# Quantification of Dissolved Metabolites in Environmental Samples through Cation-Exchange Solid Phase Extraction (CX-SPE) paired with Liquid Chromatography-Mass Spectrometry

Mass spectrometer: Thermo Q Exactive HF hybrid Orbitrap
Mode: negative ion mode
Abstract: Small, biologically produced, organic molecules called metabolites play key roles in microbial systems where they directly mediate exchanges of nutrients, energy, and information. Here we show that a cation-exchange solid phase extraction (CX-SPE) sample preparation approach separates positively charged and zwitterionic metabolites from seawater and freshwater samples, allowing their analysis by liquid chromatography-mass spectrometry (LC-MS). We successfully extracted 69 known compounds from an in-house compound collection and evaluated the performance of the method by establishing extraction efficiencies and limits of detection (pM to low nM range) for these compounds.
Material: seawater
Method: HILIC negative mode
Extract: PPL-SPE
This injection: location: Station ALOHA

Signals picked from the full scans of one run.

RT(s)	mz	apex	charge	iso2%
762	391.124	1.7e5	-	-
762	61.002	1.1e5	-	-
762	481.096	7.3e4	-	-
762	374.129	4.0e4	-	-
762	108.032	3.8e4	-	-
763	201.040	8.5e4	-	-
763	399.155	4.8e4	-	-
764	102.027	1.1e5	-	-
764	114.935	1.0e5	-	-
764	175.024	8.6e4	-	-
764	143.026	4.9e4	-	-
764	157.011	4.5e4	-	-
765	61.017	1.1e5	-	-
765	99.008	5.8e4	-	-
765	61.010	4.0e4	-	-
766	90.009	2.8e5	-	-
766	73.028	2.1e5	-	-
766	120.037	1.3e5	-	-
766	197.083	4.7e4	-	-
767	219.051	3.8e4	-	-
767	227.093	3.7e4	-	-
767	94.996	3.7e4	-	-
768	170.009	7.6e4	-	-
768	232.991	4.2e4	-	-
769	192.998	9.5e4	-	-
769	61.027	7.0e4	-	-
769	212.016	4.8e4	-	-
769	176.057	6.6e4	-	-
769	218.068	4.3e4	-	-
769	215.094	4.3e4	-	-
769	164.065	4.1e4	-	-
769	219.089	3.8e4	-	-
769	151.070	3.7e4	-	-
772	201.089	4.5e4	-	-
772	218.105	4.3e4	-	-
772	170.046	4.1e4	-	-
774	61.010	3.8e4	-	-
775	114.935	1.1e5	-	-
777	145.014	4.9e4	-	-
777	92.927	3.9e4	-	-
778	172.051	6.1e4	-	-
778	257.116	4.0e4	-	-
778	244.084	3.8e4	-	-
780	61.002	9.8e4	-	-
780	122.060	3.9e4	-	-
781	139.006	1.1e5	-	-
781	125.899	8.1e4	-	-
781	196.025	4.6e4	-	-
781	228.070	4.0e4	-	-
781	210.041	2.7e5	1	-
781	182.009	9.8e4	-	-
783	61.017	1.6e5	-	-
783	90.970	1.3e5	-	-
784	61.027	8.3e4	-	-
784	180.926	3.8e4	-	-
788	114.935	1.0e5	-	-
788	61.003	4.1e4	-	-
789	240.901	9.2e4	-	-
789	246.898	3.8e4	-	-
790	137.940	2.2e5	-	-
790	139.006	1.1e5	-	-
790	212.016	4.3e4	-	-
790	416.843	4.0e4	-	-
791	258.922	4.7e4	-	-
792	157.011	4.0e4	-	-
792	147.056	3.9e4	-	-
795	103.003	2.7e5	-	-
795	194.912	4.2e4	-	-
796	192.914	4.2e4	-	-
796	227.425	3.9e4	-	-
799	61.017	1.8e5	-	-
800	61.018	1.1e5	-	-
800	163.024	9.3e4	-	-
800	377.984	5.1e4	-	-
802	149.035	4.1e4	-	-
803	188.939	2.5e5	-	-
803	339.200	5.1e4	-	-
803	122.054	4.0e4	-	-
803	226.109	3.8e4	-	-
804	188.094	5.4e4	-	-
804	147.056	4.5e4	-	-
805	184.062	1.1e5	-	-
805	160.062	9.6e4	-	-
805	123.019	8.0e4	-	-
805	174.078	7.1e4	-	-
805	188.057	7.0e4	-	-
805	151.051	6.8e4	-	-
805	61.998	6.7e4	-	-
805	179.057	6.7e4	-	-
805	61.004	5.3e4	-	-
805	141.030	4.5e4	-	-
805	155.046	4.0e4	-	-
805	223.074	4.0e4	-	-
805	160.070	3.9e4	-	-
805	123.030	3.7e4	-	-
806	162.078	7.8e4	-	-
806	229.085	5.3e4	-	-
806	76.987	5.2e4	-	-
806	201.089	3.9e4	-	-
806	112.003	3.6e4	-	-
